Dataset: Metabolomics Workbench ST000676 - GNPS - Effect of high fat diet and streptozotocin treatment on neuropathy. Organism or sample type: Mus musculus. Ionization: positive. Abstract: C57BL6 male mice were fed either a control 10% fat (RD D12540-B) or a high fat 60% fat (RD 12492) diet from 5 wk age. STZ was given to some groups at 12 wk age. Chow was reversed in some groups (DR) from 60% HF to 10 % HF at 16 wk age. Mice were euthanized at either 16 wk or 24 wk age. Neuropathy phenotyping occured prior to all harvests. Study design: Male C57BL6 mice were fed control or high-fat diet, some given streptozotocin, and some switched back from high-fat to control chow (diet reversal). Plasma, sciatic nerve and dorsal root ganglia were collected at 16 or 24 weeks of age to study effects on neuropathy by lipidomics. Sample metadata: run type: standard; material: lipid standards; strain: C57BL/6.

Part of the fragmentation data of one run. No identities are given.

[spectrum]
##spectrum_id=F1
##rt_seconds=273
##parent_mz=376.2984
57.0717   1
71.0875   1
81.0732   1
88.1138   2
98.9734   1
109.1019   1
111.0843   1
249.2519   2
255.9709   2
256.1620   1
256.9629   9
267.2666   5
269.9632   1
271.9910   1
273.1234   1
285.2800   2
287.9862   1
291.1878   1
313.9471   1
316.0015   4
316.0462   1
316.0650   1
316.2532   1
331.9615   1
334.0245   1
341.1962   4
341.2340   1
341.2676   4
341.3048   28
358.3246   1
359.1800   2
359.2163   2
359.2320   2
359.3198   22
359.3619   2
376.2982   100

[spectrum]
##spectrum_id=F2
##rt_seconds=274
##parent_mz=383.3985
81.0744   2
301.1415   100
322.9896   2
323.2242   2
338.3425   4
339.0079   2
383.3997   33

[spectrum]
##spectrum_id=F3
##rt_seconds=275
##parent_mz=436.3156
57.0722   1
71.0872   3
88.1107   1
113.1344   4
121.0281   1
149.0228   70
167.0315   13
217.0490   1
261.0408   1
261.0479   1
261.1494   5
279.1647   14
375.9939   1
376.2896   16
377.1265   5
390.0520   1
391.2847   100
395.1079   2
419.2348   1
419.3164   10

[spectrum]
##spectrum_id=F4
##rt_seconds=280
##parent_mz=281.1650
93.0344   1
121.0287   3
122.0320   3
123.0334   2
149.0229   53
150.0265   77
151.0274   100
205.0839   4
206.0881   7
207.0902   19
281.1654   27

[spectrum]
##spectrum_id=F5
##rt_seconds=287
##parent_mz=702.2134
73.0482   1
147.0655   1
149.0439   1
207.0311   2
221.0835   1
223.0630   11
266.9988   7
281.0511   12
297.0823   8
315.0928   3
324.9860   1
341.0168   23
355.0696   47
371.1011   50
389.1132   1
415.0345   1
429.0876   36
445.1191   37
463.1295   2
503.1061   2
519.1390   3
651.1445   2
667.1755   13
685.1860   2
702.2126   100

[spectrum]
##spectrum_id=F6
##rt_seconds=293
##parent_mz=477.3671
59.0628   36
86.0736   1
149.0194   1
460.2859   4
460.3073   1
477.3698   100

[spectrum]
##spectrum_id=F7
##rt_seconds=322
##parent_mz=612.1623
207.0323   8
223.0639   14
267.0010   5
281.0503   55
285.6912   1
297.0816   35
299.0620   6
353.9418   1
355.0691   55
357.0645   1
371.1056   7
373.0795   5
400.9803   1
415.0355   2
445.8348   2
447.8846   1
456.9959   1
463.8433   1
487.0547   2
505.0793   2
523.9630   1
549.8380   1
549.8569   3
549.9009   1
551.9018   1
552.2484   1
577.1246   1
593.8499   1
595.1390   17
595.1856   1
612.1630   100

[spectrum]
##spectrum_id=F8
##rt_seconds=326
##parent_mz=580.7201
71.0890   1
85.1007   1
88.1130   37
89.1131   3
95.0806   1
254.2477   1
301.1413   66
301.1788   2
302.1436   73
303.1371   1
303.1562   1
357.2976   1
458.8260   2
476.7856   1
476.8288   1
493.6008   2
518.8180   3
520.9255   2
527.4934   1
545.4844   2
562.4910   1
563.5107   3
563.5418   2
578.7021   1
580.7156   100

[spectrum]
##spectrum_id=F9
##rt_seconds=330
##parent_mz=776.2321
147.0657   1
149.0452   1
207.0312   1
221.0829   1
223.0635   4
266.9986   4
281.0493   13
297.0814   5
341.0183   10
355.0684   29
371.1017   32
389.1108   2
415.0329   2
429.0873   18
445.1189   19
503.1075   11
519.1385   5
725.1630   1
741.1946   15
773.7598   1
776.2323   100

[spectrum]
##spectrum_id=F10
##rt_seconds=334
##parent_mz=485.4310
59.0630   23
81.0704   1
88.1188   1
301.1384   2
380.9760   1
483.7574   1
485.4292   100

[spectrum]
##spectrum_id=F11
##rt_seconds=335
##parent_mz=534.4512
59.0624   2
88.1134   24
144.1135   8
149.0216   2
232.0214   1
301.1372   2
339.1978   7
363.1698   7
397.0516   29
427.0706   4
439.1413   35
457.2763   4
489.4392   14
517.1937   6
517.2980   4
517.3163   15
517.3505   11
534.4479   100

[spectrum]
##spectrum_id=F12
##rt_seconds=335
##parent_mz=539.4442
59.0618   39
88.1139   26
105.0257   3
261.1059   56
282.0491   3
479.2651   14
495.2942   7
522.4235   32
539.4391   100

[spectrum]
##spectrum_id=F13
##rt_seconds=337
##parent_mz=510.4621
59.0618   14
88.1181   1
104.1083   2
117.0927   1
119.0195   2
119.0292   1
184.0742   13
450.2365   1
450.3159   2
452.4254   8
469.3182   8
469.3398   2
475.2890   1
492.1628   1
492.3977   3
493.4113   4
510.4611   100

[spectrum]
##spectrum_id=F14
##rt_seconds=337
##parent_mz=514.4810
88.1125   64
100.1065   2
115.0445   2
133.0855   2
143.1001   2
301.1523   3
327.2014   3
328.2209   5
329.2061   8
413.2754   26
437.2959   2
454.1852   6
479.3840   1
497.3459   1
497.3837   4
497.4110   7
497.4529   1
514.4753   100

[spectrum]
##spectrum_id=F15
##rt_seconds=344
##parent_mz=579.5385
301.1409   100
579.5305   94

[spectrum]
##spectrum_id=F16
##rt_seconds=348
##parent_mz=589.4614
59.0632   100
301.1348   5

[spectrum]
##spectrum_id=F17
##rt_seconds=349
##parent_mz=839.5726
449.3597   6
579.5352   100
822.5477   13
839.5752   21

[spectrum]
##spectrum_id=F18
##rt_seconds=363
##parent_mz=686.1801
149.0225   3
205.0849   1
207.0312   2
223.0628   8
266.9994   9
279.1604   5
281.0507   13
297.0826   7
341.0163   2
355.0701   72
371.1007   70
373.0792   3
391.2845   14
429.0876   7
431.0880   1
447.0926   1
669.1579   2
686.1823   100

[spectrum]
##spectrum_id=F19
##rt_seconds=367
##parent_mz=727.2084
59.0630   14
119.0862   3
128.9527   1
449.3556   4
449.3847   2
476.9548   1
602.8574   2
648.8008   2
648.8511   2
649.0651   2
664.8702   6
665.0103   4
666.8642   1
666.9316   1
667.0665   1
667.0920   1
667.1394   2
667.2542   2
667.2761   1
681.4639   5
682.4481   3
682.4841   5
690.9213   1
709.1255   2
727.2010   100

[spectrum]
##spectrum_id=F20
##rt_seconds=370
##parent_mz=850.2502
147.0648   1
207.0316   1
221.0846   1
223.0628   3
266.9991   3
281.0505   7
297.0820   3
341.0179   8
355.0695   31
371.1011   26
389.1118   1
415.0365   1
429.0881   12
445.1192   16
463.1317   1
503.1064   5
519.1403   3
577.1270   3
593.1570   1
799.1725   1
815.2122   16
847.5408   1
850.2511   100

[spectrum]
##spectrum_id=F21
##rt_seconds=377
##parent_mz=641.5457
59.0636   9
543.3601   5
624.4703   1
624.5179   5
641.5435   100

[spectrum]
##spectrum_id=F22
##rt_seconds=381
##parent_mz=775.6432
184.0732   19
717.5898   100
775.6400   19

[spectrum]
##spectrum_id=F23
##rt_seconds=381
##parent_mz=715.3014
184.0758   50
211.0304   36
407.2593   100

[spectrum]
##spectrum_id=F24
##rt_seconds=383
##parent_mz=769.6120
579.5338   13
580.5379   100
752.5522   11

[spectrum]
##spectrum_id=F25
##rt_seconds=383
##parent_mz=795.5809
262.0507   10
579.5332   100
778.5618   19

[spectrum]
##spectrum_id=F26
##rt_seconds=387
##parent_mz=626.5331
147.1178   2
155.1006   1
165.1247   2
185.1168   8
197.1571   3
199.1270   4
215.1711   1
217.1475   3
219.1671   2
259.2017   5
277.2220   26
295.2219   46
309.2439   46
327.2495   48
355.0659   3
566.1605   4
591.5029   6
608.4944   1
609.5036   94
626.5245   100

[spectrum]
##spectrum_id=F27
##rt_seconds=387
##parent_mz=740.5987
556.5082   9
557.5081   49
680.5035   11
681.5004   100
738.2227   3

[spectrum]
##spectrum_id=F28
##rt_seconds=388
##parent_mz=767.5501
253.2518   2
327.2871   1
340.2823   1
342.2946   1
579.5319   10
579.6786   1
580.5365   33
581.5389   25
582.5403   79
707.4771   1
750.5371   2
765.1260   1
767.5515   100

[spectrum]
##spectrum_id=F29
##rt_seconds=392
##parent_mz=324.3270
101.0557   3
123.0842   3
149.0224   100
181.0875   5
193.1193   3
205.0837   24
279.0891   10
279.1596   72
289.2130   4
307.1847   3
324.3274   81

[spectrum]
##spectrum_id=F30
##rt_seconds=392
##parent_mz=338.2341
59.0625   100
60.0664   19
60.0834   13
81.0709   1
88.1123   2
101.0635   1
111.0857   2
133.0979   2
149.0227   6
157.1214   1
171.1463   1
205.0837   3
205.1073   2
246.1781   1
277.9641   3
293.1991   3
303.3081   4
321.3189   4

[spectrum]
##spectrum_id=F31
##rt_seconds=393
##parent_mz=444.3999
57.0732   2
59.0632   3
71.0862   2
121.0969   4
139.1141   17
185.1172   79
203.1260   6
297.2505   7
315.1841   1
315.2502   27
315.2618   6
384.2207   5
403.2679   4
427.3791   100
427.4085   5
427.4190   3

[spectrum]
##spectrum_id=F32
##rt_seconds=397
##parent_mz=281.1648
57.0717   1
121.0295   4
122.0328   3
123.0348   2
149.0227   51
150.0261   70
151.0278   100
205.0857   4
206.0893   9
207.0908   19
281.1652   26

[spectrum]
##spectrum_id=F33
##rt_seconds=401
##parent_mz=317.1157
59.0618   1
98.9768   1
196.9529   1
210.9941   1
215.9498   1
254.9734   1
256.8851   1
256.9659   11
258.2495   1
274.9016   1
282.2464   2
317.1147   100

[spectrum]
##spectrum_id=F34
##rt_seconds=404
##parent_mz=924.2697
207.0303   1
221.0845   1
223.0627   1
266.9991   2
281.0508   4
297.0825   2
341.0179   6
355.0691   21
371.1016   22
415.0375   1
429.0885   19
445.1181   15
503.1072   3
519.1385   3
577.1219   1
593.1560   1
651.1443   1
889.2355   14
921.3156   1
924.2708   100

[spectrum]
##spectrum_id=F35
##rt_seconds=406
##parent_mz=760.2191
207.0312   2
223.0623   17
267.0005   10
281.0491   16
297.0847   4
341.0240   6
355.0719   73
371.1015   100
373.0795   1
373.0945   2
429.0914   23
445.1201   10
447.1042   4
579.5451   1
730.5255   1

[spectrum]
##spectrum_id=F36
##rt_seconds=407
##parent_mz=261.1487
98.9766   100
98.9824   31
99.9804   63
140.0034   45
141.0067   13
141.0416   49
159.0312   21
159.9996   7
160.0389   7
200.0553   15
201.0629   77
201.1017   23

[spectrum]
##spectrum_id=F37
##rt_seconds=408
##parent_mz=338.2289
55.0568   2
57.0725   1
59.0627   100
60.0657   17
60.0843   17
88.1143   3
111.1184   1
125.1329   1
149.1386   4
171.1399   2
205.0838   1
251.2253   2
279.1587   3
279.1764   2
280.0934   4
280.1146   2
321.2104   3
321.3146   9

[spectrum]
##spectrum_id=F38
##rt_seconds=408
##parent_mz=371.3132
57.0699   6
59.0625   46
71.0879   4
88.1100   4
89.1134   1
101.0613   4
111.0470   6
129.0556   29
147.0620   11
164.9558   14
166.9519   40
241.1793   9
259.1837   3
266.9723   7
266.9871   2
268.9774   100
308.9736   2
353.2566   6
355.0853   4
371.3168   60

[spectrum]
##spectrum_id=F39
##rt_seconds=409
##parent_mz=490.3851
55.0583   1
83.0875   6
100.1119   61
143.0158   1
211.0943   5
301.1469   2
473.2835   5
490.3900   100

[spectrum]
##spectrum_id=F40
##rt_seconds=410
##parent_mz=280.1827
93.0332   1
121.0287   4
122.0321   3
149.0234   99
150.0264   100
205.0852   7
206.0895   20
